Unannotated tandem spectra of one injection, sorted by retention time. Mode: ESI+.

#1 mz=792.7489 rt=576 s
87.058: 0.046 | 121.125: 0.035 | 123.051: 0.025 | 206.180: 0.025 | 228.196: 0.029 | 273.257: 0.038 | 276.261: 0.038 | 289.245: 0.051 | 317.263: 0.031 | 335.260: 0.028 | 479.521: 0.026 | 489.418: 0.028 | 538.471: 0.028 | 675.570: 0.027 | 677.250: 0.028 | 712.667: 0.026 | 725.096: 0.026 | 745.674: 0.027 | 747.638: 0.027 | 774.736: 0.027 | 788.683: 0.043 | 788.739: 0.042 | 789.586: 0.030 | 789.668: 0.040 | 789.717: 0.052 | 790.319: 0.028 | 790.697: 0.065 | 792.748: 1.000

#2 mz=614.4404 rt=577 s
81.029: 0.363 | 87.042: 0.507 | 99.078: 0.200 | 101.094: 0.210 | 108.085: 0.875 | 115.073: 0.282 | 117.090: 1.000 | 137.107: 0.890 | 157.120: 0.246 | 166.128: 0.659 | 175.131: 0.975 | 186.125: 0.468 | 195.149: 0.491 | 195.803: 0.435 | 204.153: 0.318 | 206.138: 0.192 | 215.147: 0.555 | 233.176: 0.807 | 244.168: 0.197 | 273.187: 0.365 | 291.216: 0.201 | 331.208: 0.184 | 389.258: 0.321 | 447.291: 0.338 | 563.369: 0.194 | 611.387: 0.179 | 611.468: 0.284 | 611.898: 0.223

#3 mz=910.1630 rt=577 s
87.042: 0.800 | 99.079: 0.556 | 101.095: 0.338 | 108.087: 0.609 | 115.075: 0.320 | 117.089: 1.000 | 137.106: 0.145 | 157.121: 0.304 | 159.136: 0.169 | 166.128: 0.312 | 175.133: 0.798 | 204.151: 0.238 | 231.161: 0.141 | 233.175: 0.851 | 262.199: 0.499 | 273.207: 0.194 | 291.219: 0.548 | 300.220: 0.297 | 320.241: 0.304 | 349.260: 0.126 | 367.269: 0.134 | 378.285: 0.143 | 436.321: 0.141 | 714.506: 0.128 | 765.485: 0.132 | 893.626: 0.187 | 906.643: 0.134 | 908.641: 0.130

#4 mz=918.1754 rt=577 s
87.043: 0.326 | 99.079: 0.558 | 101.095: 0.478 | 115.074: 0.361 | 117.090: 1.000 | 157.121: 0.422 | 175.132: 0.996 | 215.145: 0.629 | 233.174: 0.484 | 244.167: 0.710 | 273.184: 0.648 | 302.207: 0.675 | 302.707: 0.308 | 331.226: 0.289 | 360.252: 0.271 | 389.252: 0.551 | 447.293: 0.625 | 505.336: 0.555 | 563.374: 0.534 | 621.417: 0.552 | 677.977: 0.454 | 679.460: 0.672 | 737.504: 0.602 | 789.986: 0.470 | 795.541: 0.574 | 796.542: 0.306 | 853.585: 0.557 | 916.625: 0.945

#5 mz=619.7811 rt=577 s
81.030: 0.682 | 99.080: 0.525 | 117.092: 0.990 | 157.103: 0.314 | 157.121: 0.430 | 175.130: 0.727 | 186.124: 0.572 | 215.144: 0.344 | 227.200: 0.346 | 228.818: 0.416 | 233.173: 0.316 | 244.166: 0.381 | 247.829: 1.000 | 273.170: 0.346 | 273.179: 0.344 | 302.208: 0.556 | 305.877: 0.332 | 331.225: 0.326 | 389.251: 0.709 | 409.271: 0.746 | 438.291: 0.464 | 438.789: 0.338 | 447.292: 0.809 | 467.317: 0.489 | 496.335: 0.363 | 505.335: 0.523 | 563.373: 0.481 | 617.479: 0.322

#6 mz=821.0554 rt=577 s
99.078: 0.069 | 117.087: 0.039 | 118.091: 0.032 | 157.120: 0.074 | 175.130: 0.056 | 215.164: 0.047 | 231.176: 0.029 | 233.174: 0.041 | 273.208: 0.034 | 318.071: 0.031 | 457.286: 0.038 | 527.347: 0.029 | 768.531: 0.031 | 795.533: 0.031 | 797.552: 0.091 | 798.058: 0.054 | 798.529: 0.028 | 798.581: 0.035 | 801.050: 0.034 | 817.427: 0.028 | 817.559: 0.069 | 817.653: 0.072 | 818.082: 0.214 | 818.445: 0.038 | 818.580: 0.229 | 819.096: 0.114 | 819.541: 0.041 | 821.054: 1.000

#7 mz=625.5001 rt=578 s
81.030: 0.279 | 99.080: 0.169 | 101.092: 0.163 | 117.091: 0.359 | 157.104: 0.189 | 157.121: 0.167 | 175.132: 0.234 | 186.125: 0.196 | 215.142: 0.117 | 244.166: 0.184 | 247.829: 0.259 | 267.177: 0.304 | 273.191: 0.170 | 302.208: 0.128 | 305.868: 0.167 | 317.171: 0.159 | 389.251: 0.344 | 409.269: 0.190 | 409.775: 0.140 | 438.288: 0.240 | 438.789: 0.148 | 447.291: 0.366 | 467.307: 0.157 | 505.331: 0.273 | 525.352: 0.189 | 563.377: 0.159 | 621.418: 0.268 | 625.503: 1.000

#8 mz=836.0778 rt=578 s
81.030: 0.143 | 99.079: 0.265 | 101.096: 0.123 | 115.074: 0.097 | 117.088: 0.193 | 157.105: 0.161 | 157.125: 0.191 | 175.131: 0.173 | 233.176: 0.138 | 247.830: 0.133 | 267.178: 0.125 | 273.189: 0.109 | 305.872: 0.309 | 363.912: 0.130 | 409.265: 0.114 | 438.288: 0.200 | 467.308: 0.139 | 496.335: 0.108 | 525.858: 0.187 | 554.375: 0.148 | 583.893: 0.132 | 670.445: 0.109 | 670.976: 0.100 | 737.497: 0.109 | 795.541: 0.254 | 833.102: 0.173 | 833.608: 0.391 | 836.081: 1.000

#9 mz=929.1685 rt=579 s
87.043: 0.076 | 99.078: 0.062 | 101.095: 0.056 | 117.090: 0.099 | 157.119: 0.086 | 175.133: 0.100 | 233.177: 0.067 | 389.250: 0.123 | 447.293: 0.164 | 505.336: 0.179 | 563.375: 0.175 | 564.383: 0.068 | 621.419: 0.197 | 622.416: 0.064 | 679.460: 0.205 | 680.467: 0.058 | 737.504: 0.216 | 738.501: 0.090 | 795.541: 0.212 | 796.545: 0.095 | 853.587: 0.137 | 854.590: 0.054 | 907.625: 0.068 | 908.113: 0.076 | 911.625: 0.052 | 926.681: 0.068 | 927.187: 0.106 | 929.169: 1.000

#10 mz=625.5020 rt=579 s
81.029: 0.134 | 99.079: 0.194 | 117.090: 0.157 | 175.133: 0.142 | 186.124: 0.196 | 206.140: 0.089 | 215.144: 0.090 | 228.818: 0.099 | 247.828: 0.256 | 267.177: 0.210 | 273.186: 0.111 | 305.869: 0.084 | 313.196: 0.101 | 331.213: 0.093 | 363.914: 0.086 | 380.251: 0.128 | 380.746: 0.135 | 389.254: 0.170 | 409.261: 0.116 | 438.783: 0.083 | 447.294: 0.202 | 496.329: 0.079 | 525.353: 0.083 | 563.377: 0.129 | 621.424: 0.168 | 622.424: 0.119 | 623.461: 0.166 | 625.501: 1.000

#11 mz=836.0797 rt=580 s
87.044: 0.215 | 117.090: 0.198 | 157.125: 0.091 | 186.123: 0.209 | 233.178: 0.079 | 267.179: 0.172 | 305.872: 0.102 | 363.910: 0.092 | 380.243: 0.085 | 380.750: 0.080 | 409.255: 0.078 | 438.286: 0.155 | 447.293: 0.078 | 496.336: 0.149 | 496.832: 0.084 | 525.344: 0.129 | 563.371: 0.107 | 583.394: 0.135 | 583.889: 0.092 | 612.421: 0.136 | 679.453: 0.153 | 738.500: 0.082 | 795.540: 0.080 | 832.608: 0.105 | 833.100: 0.119 | 833.607: 0.285 | 834.102: 0.145 | 836.081: 1.000

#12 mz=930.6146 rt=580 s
87.043: 0.115 | 101.095: 0.037 | 115.075: 0.031 | 117.091: 0.070 | 157.103: 0.025 | 157.123: 0.035 | 175.131: 0.045 | 233.173: 0.035 | 389.255: 0.047 | 447.298: 0.063 | 505.332: 0.046 | 563.376: 0.053 | 621.421: 0.067 | 679.460: 0.074 | 737.504: 0.061 | 738.501: 0.032 | 795.542: 0.053 | 853.579: 0.046 | 907.618: 0.083 | 908.124: 0.066 | 908.621: 0.056 | 911.627: 0.038 | 926.694: 0.042 | 927.191: 0.027 | 927.685: 0.032 | 928.144: 0.271 | 928.644: 0.309 | 930.621: 1.000

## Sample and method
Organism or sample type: Homo sapiens
Instrument: maXis
Study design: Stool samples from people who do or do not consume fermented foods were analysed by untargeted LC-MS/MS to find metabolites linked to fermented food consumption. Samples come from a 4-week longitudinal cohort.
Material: feces
Project: Danone fermentation study
Tags: fecal, fermentation, fermented foods
Accession: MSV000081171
